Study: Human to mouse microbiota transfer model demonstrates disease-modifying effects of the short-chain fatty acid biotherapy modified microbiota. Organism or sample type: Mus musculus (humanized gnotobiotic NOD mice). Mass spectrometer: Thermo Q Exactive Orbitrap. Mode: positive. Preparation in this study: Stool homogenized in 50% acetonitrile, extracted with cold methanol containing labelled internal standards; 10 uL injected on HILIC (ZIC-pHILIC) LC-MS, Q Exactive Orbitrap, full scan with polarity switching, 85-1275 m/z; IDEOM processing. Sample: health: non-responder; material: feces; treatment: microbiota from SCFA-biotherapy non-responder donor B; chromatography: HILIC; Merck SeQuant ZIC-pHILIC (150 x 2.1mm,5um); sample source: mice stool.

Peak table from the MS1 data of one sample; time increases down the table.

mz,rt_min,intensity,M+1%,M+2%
118.0654,8.12,1.4e6,-,-
130.0866,8.12,1.3e6,-,-
378.2133,8.12,1.1e6,-,-
259.1657,8.13,5.7e6,-,-
228.1236,8.13,4.2e6,-,-
221.0952,8.13,2.5e6,-,-
377.1457,8.13,2.5e6,-,-
190.1272,8.13,2.2e6,-,-
293.1129,8.13,1.7e6,-,-
322.2131,8.13,1.4e6,-,-
191.1115,8.13,1.3e6,-,-
468.1877,8.13,1.3e6,-,-
187.0721,8.13,1.3e6,-,-
239.1395,8.15,5.3e6,-,-
398.1445,8.15,4.8e6,-,-
377.1712,8.15,4.1e6,-,-
349.1400,8.15,1.9e6,-,-
186.0961,8.15,1.6e6,-,-
253.1435,8.15,1.2e6,-,-
250.1293,8.15,1.2e6,-,-
239.1143,8.16,5.8e6,-,-
150.0917,8.16,3.2e6,-,-
280.1280,8.16,2.7e6,-,-
730.1678,8.16,1.4e6,-,-
239.0919,8.16,1.4e6,-,-
298.1653,8.16,1.3e6,-,-
364.1391,8.16,1.2e6,-,-
228.0984,8.18,5.8e6,-,-
260.0784,8.18,1.5e6,-,-
259.0759,8.18,1.4e6,-,-
286.1768,8.18,1.3e6,-,-
327.1292,8.18,1.2e6,-,-
226.0715,8.19,4.6e6,-,-
441.1870,8.19,4.0e6,-,-
320.1828,8.19,2.2e6,-,-
396.2249,8.19,1.3e6,-,-
305.1249,8.19,1.3e6,-,-
372.1287,8.19,1.2e6,-,-
220.0979,8.21,1.5e6,-,-
201.1240,8.21,1.3e6,-,-
306.1560,8.22,3.3e6,-,-
248.1033,8.22,1.5e6,-,-
224.1398,8.24,4.7e6,-,-
314.1227,8.24,4.1e6,-,-
137.0713,8.24,2.0e6,-,-
335.1730,8.24,1.6e6,-,-
264.0865,8.24,1.4e6,-,-
341.1352,8.24,1.4e6,-,-
373.2334,8.24,1.2e6,-,-
241.1178,8.25,3.5e6,-,-
264.1458,8.25,2.7e6,-,-
375.1747,8.28,2.5e6,-,-
133.0975,8.28,2.4e6,-,-
217.1189,8.28,1.7e6,-,-
258.0801,8.28,1.7e6,-,-
342.1193,8.30,2.8e6,-,-
322.1766,8.30,2.5e6,-,-
184.1087,8.30,1.4e6,-,-
171.0848,8.30,1.3e6,-,-
301.1766,8.30,1.1e6,-,-
284.1121,8.31,4.7e6,-,-
278.0887,8.33,2.0e6,-,-
182.1183,8.34,1.7e6,-,-
308.1358,8.36,5.1e6,-,-
200.1036,8.36,4.2e6,-,-
352.1994,8.36,3.1e6,-,-
218.0930,8.36,2.3e6,-,-
286.1287,8.37,3.4e6,-,-
294.1198,8.37,2.3e6,-,-
222.0983,8.37,1.9e6,-,-
397.1632,8.37,1.6e6,-,-
278.1605,8.39,2.5e6,-,-
268.1540,8.39,2.0e6,-,-
319.2020,8.39,1.4e6,-,-
302.1370,8.39,1.3e6,-,-
351.1764,8.39,1.2e6,-,-
169.0612,8.39,1.1e6,-,-
282.1197,8.41,2.7e6,-,-
598.1774,8.41,2.3e6,-,-
313.1526,8.41,2.3e6,-,-
289.1397,8.41,2.3e6,-,-
201.0765,8.41,1.7e6,-,-
240.1349,8.41,1.5e6,-,-
311.1242,8.41,1.4e6,-,-
380.1926,8.41,1.4e6,-,-
300.1065,8.42,2.7e6,-,-
407.1827,8.42,1.1e6,-,-
263.1398,8.44,2.2e6,-,-
274.1411,8.44,2.1e6,-,-
196.0837,8.45,2.3e6,-,-
387.1771,8.45,1.6e6,-,-
401.2875,8.45,1.5e6,-,-
259.0809,8.45,1.2e6,-,-
309.1446,8.47,2.4e6,-,-
505.2954,8.47,2.1e6,-,-
187.0607,8.47,1.4e6,-,-
152.0710,8.48,3.6e6,-,-
317.1833,8.48,1.6e6,-,-
304.1186,8.48,1.3e6,-,-
112.0507,8.48,1.2e6,-,-
